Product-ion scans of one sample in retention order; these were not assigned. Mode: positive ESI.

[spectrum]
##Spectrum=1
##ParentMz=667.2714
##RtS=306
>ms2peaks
	{622.0287, 1000}
	{635.2491, 890}
	{667.2716, 455}
	{636.2535, 313}
	{513.1867, 243}
	{514.1968, 170}
	{472.1846, 161}
	{311.1337, 155}
	{145.0472, 139}
	{275.2729, 129}

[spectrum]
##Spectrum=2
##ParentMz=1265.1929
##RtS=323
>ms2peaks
	{1265.1903, 1000}
	{217.1181, 673}
	{171.1479, 255}
	{1243.5267, 233}
	{120.0812, 206}
	{354.1791, 196}
	{1243.8461, 143}
	{1244.1931, 125}
	{199.1442, 119}
	{318.1432, 109}

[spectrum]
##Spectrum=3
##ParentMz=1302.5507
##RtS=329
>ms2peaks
	{1284.5392, 1000}
	{217.1193, 901}
	{1284.2054, 732}
	{1284.8746, 654}
	{1285.2063, 616}
	{1283.8741, 516}
	{1274.8777, 448}
	{1285.5404, 444}
	{1274.5332, 403}
	{354.1791, 399}

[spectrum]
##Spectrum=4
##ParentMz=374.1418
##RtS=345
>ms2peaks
	{286.1434, 1000}
	{201.0551, 879}
	{287.1476, 191}
	{135.0447, 136}
	{202.0596, 89}
	{288.1465, 41}

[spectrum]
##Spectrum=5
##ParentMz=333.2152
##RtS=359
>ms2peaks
	{288.1585, 1000}
	{135.0439, 492}
	{289.1629, 185}
	{138.0897, 81}
	{161.0603, 51}
	{136.0479, 48}

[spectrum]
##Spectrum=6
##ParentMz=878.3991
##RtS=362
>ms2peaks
	{308.1259, 1000}
	{309.1290, 191}
	{326.1361, 127}
	{456.6906, 63}

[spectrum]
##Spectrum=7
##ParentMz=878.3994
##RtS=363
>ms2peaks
	{308.1260, 1000}
	{309.1292, 187}
	{326.1364, 115}
	{456.6907, 48}

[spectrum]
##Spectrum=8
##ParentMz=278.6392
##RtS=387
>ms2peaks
	{184.0735, 1000}
	{124.9992, 619}
	{181.0238, 211}
	{240.0983, 207}
	{216.9770, 205}
	{86.0957, 202}
	{166.0622, 183}
	{136.9301, 180}
	{139.0315, 168}
	{154.9406, 158}

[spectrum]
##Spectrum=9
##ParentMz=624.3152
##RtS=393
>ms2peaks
	{622.0287, 1000}
	{312.1593, 399}
	{227.0702, 221}
	{540.0056, 96}
	{313.1623, 72}
	{112.0748, 50}

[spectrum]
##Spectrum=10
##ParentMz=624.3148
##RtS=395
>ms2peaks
	{312.1594, 1000}
	{622.0285, 713}
	{227.0703, 549}
	{313.1627, 196}
	{112.0753, 116}
	{228.0732, 78}
	{540.0052, 72}
	{169.0646, 63}
	{199.0750, 60}

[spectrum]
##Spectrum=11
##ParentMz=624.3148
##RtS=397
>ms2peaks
	{312.1594, 1000}
	{622.0283, 821}
	{227.0701, 554}
	{112.0751, 228}
	{313.1624, 201}
	{228.0737, 80}
	{540.0053, 79}
	{169.0642, 74}
	{199.0751, 71}
	{164.1061, 47}

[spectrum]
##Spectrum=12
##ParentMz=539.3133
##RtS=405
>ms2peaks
	{537.3029, 1000}
	{146.9808, 154}
	{337.2739, 115}
	{483.2478, 85}
	{539.3083, 76}
	{184.0730, 71}

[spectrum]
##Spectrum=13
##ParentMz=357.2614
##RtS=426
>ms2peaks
	{357.2603, 1000}
	{135.0444, 127}
	{135.1169, 53}
	{255.1384, 26}
	{133.1030, 25}

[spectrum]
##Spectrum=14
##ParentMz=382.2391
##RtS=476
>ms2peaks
	{382.2385, 1000}
	{135.0431, 789}
	{131.0485, 191}
	{98.0624, 87}
	{157.0638, 81}
	{161.0563, 65}
	{187.0767, 63}
	{311.1685, 60}
	{175.0724, 55}
	{283.1663, 53}

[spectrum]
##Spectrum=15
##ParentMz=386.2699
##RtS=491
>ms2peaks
	{135.0433, 1000}
	{313.1805, 189}
	{161.0618, 148}
	{136.0479, 116}
	{175.0768, 102}
	{386.2701, 92}
	{145.0628, 59}

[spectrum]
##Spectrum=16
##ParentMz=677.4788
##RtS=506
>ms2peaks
	{677.4811, 1000}
	{184.0735, 130}

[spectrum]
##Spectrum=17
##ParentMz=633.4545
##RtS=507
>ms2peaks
	{633.4544, 1000}
	{633.3563, 19}

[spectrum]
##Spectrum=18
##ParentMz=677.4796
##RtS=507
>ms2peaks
	{677.4811, 1000}
	{184.0732, 220}
	{133.0871, 49}

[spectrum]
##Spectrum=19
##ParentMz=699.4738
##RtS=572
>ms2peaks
	{699.4778, 1000}
	{184.0741, 214}
	{339.2901, 185}
	{117.0904, 57}
	{601.5314, 55}

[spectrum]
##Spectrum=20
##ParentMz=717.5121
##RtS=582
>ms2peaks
	{184.0732, 1000}
	{577.5201, 267}
	{306.2779, 175}
	{578.5212, 106}
	{575.5034, 50}

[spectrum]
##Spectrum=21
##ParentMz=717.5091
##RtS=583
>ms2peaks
	{184.0732, 1000}
	{577.5184, 262}
	{306.2783, 147}
	{578.5233, 87}
	{575.5025, 60}

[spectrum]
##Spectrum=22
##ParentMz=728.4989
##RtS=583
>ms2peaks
	{184.0733, 1000}
	{728.4938, 273}
	{591.5374, 94}
	{185.0757, 45}

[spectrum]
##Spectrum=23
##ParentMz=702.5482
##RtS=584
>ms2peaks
	{339.2894, 1000}
	{184.0716, 978}
	{340.2915, 281}
	{561.5277, 126}
	{601.5177, 111}
	{565.5229, 110}
	{364.2608, 104}
	{699.5568, 83}
	{266.2816, 69}
	{365.1068, 61}

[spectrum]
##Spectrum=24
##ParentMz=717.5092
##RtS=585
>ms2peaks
	{184.0729, 1000}
	{577.5180, 325}
	{306.2805, 158}
	{578.5227, 106}
	{575.5013, 52}
	{185.0752, 43}

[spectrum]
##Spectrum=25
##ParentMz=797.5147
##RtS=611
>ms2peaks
	{797.5190, 1000}
	{519.2964, 279}
	{184.0742, 217}
	{654.5538, 94}
	{795.5361, 94}
	{653.5579, 91}
	{520.2996, 85}
	{795.8536, 61}
	{794.5735, 55}
	{615.5264, 49}

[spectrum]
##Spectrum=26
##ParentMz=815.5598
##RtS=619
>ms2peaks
	{815.5607, 1000}
	{184.0734, 237}
	{675.5542, 142}
	{813.6561, 103}
	{676.5531, 71}
	{627.5334, 62}
	{207.9973, 60}
	{185.0768, 57}
	{647.5559, 56}
	{621.4152, 43}

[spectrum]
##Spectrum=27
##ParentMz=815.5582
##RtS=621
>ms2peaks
	{815.5598, 1000}
	{675.5529, 215}
	{184.0734, 191}
	{676.5547, 102}
	{813.6546, 89}
	{647.5581, 57}
	{185.0768, 56}
	{208.0006, 49}
	{679.4539, 43}
	{813.5496, 39}

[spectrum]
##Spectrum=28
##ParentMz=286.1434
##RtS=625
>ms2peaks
	{201.0538, 1000}
	{135.0444, 456}
	{115.0539, 250}
	{143.0475, 214}
	{171.0419, 196}
	{228.8943, 185}
	{286.1427, 177}
	{210.8839, 170}
	{116.9719, 133}
	{233.9023, 130}

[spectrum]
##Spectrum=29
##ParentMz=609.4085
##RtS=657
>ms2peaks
	{609.4121, 1000}
	{609.7462, 677}
	{609.0869, 67}
	{609.6500, 52}
	{608.7372, 51}

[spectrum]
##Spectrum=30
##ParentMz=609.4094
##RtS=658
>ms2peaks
	{609.4105, 1000}
	{203.0509, 86}

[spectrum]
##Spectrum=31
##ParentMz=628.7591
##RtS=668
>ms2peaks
	{628.7576, 1000}
	{389.2489, 68}
	{447.3042, 66}

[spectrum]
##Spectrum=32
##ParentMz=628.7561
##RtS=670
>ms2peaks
	{628.7600, 1000}
	{447.2910, 55}
	{409.2612, 45}
	{467.8122, 43}

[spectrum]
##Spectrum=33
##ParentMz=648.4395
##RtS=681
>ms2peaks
	{648.4388, 1000}
	{264.2691, 387}
	{265.2726, 103}
	{365.1046, 78}

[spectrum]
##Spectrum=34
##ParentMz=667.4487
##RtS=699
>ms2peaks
	{667.4479, 1000}
	{664.1781, 77}
	{651.4448, 48}
	{664.4372, 48}
	{394.7473, 46}
	{365.1061, 35}
	{640.4202, 34}

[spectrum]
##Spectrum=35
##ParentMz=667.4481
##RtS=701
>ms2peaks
	{667.4506, 1000}
	{651.4377, 38}
	{438.2940, 23}
	{447.2942, 23}

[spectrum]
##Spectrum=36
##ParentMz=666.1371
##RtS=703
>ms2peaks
	{663.1127, 1000}
	{447.2924, 756}
	{663.9285, 720}
	{651.4362, 684}
	{496.3340, 461}
	{663.4623, 446}
	{563.3776, 440}
	{365.1030, 415}
	{438.7853, 415}
	{409.2712, 409}

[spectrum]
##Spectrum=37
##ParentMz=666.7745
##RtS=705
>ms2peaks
	{666.7713, 1000}
	{651.7733, 185}
	{496.3298, 184}
	{505.3398, 172}
	{652.1041, 154}
	{563.3758, 145}
	{583.8886, 132}

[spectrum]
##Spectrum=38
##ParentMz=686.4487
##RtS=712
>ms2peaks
	{686.4460, 1000}
	{394.2448, 51}
	{670.7812, 43}
	{683.4305, 43}
	{439.3633, 34}

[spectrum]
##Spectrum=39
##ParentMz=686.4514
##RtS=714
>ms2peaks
	{686.4506, 1000}
	{671.1265, 116}
	{670.7759, 90}
	{533.3339, 61}
	{411.3530, 61}
	{475.2914, 60}
	{683.4537, 50}
	{523.4793, 43}
	{439.3776, 43}

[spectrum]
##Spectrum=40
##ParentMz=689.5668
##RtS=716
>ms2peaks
	{687.1317, 1000}
	{689.5718, 861}
	{686.4529, 756}
	{686.7986, 726}
	{687.4705, 449}
	{686.1178, 312}
	{687.8032, 239}
	{495.4479, 75}
	{461.3660, 65}
	{670.7783, 62}

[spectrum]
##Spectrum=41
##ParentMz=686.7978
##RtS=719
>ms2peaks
	{686.8008, 1000}
	{439.3716, 129}
	{411.3514, 117}
	{433.3278, 64}
	{467.4093, 59}
	{523.4722, 58}
	{495.4302, 53}
	{525.3488, 49}
	{683.4354, 47}
	{563.3743, 43}

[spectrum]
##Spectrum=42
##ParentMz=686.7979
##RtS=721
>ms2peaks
	{686.7980, 1000}
	{411.3516, 112}
	{439.3836, 100}
	{433.3293, 84}
	{461.3607, 82}
	{412.3539, 61}
	{467.4126, 60}
	{496.3401, 58}
	{383.3154, 55}
	{495.4484, 53}

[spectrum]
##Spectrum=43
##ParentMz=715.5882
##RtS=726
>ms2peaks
	{715.5856, 1000}
	{411.3503, 108}
	{433.3306, 65}
	{577.5168, 48}
	{437.3525, 47}
	{439.3704, 43}

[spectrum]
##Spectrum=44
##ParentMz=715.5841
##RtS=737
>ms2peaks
	{715.5864, 1000}
	{411.3503, 121}
	{577.5200, 78}
	{412.3589, 55}
	{99.0763, 37}
	{433.3289, 36}
	{712.4318, 35}
	{459.3466, 33}
	{437.3596, 31}

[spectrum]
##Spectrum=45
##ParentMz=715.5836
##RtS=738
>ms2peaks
	{715.5843, 1000}
	{411.3455, 113}
	{433.3335, 93}
	{459.3478, 72}
	{99.0811, 67}
	{577.5270, 62}
	{599.5031, 52}
	{438.3614, 45}
	{437.3691, 42}
	{437.4024, 37}

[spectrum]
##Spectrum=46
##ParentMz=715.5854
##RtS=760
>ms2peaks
	{715.5882, 1000}
	{409.3217, 56}
	{411.3531, 56}
	{605.5535, 49}

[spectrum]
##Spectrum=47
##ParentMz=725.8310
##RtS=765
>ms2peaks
	{725.8282, 1000}
	{685.4288, 96}

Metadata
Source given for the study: food fermentation metagenome
Mass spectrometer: maXis
Preparation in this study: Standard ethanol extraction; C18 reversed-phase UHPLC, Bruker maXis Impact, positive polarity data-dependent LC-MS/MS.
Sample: dose: 7 uL injection; extract: ethanol; method: maXis Impact, C18 RP-UHPLC, positive mode LC-MS/MS
Project: GFOP - Food - Plate4 fermented
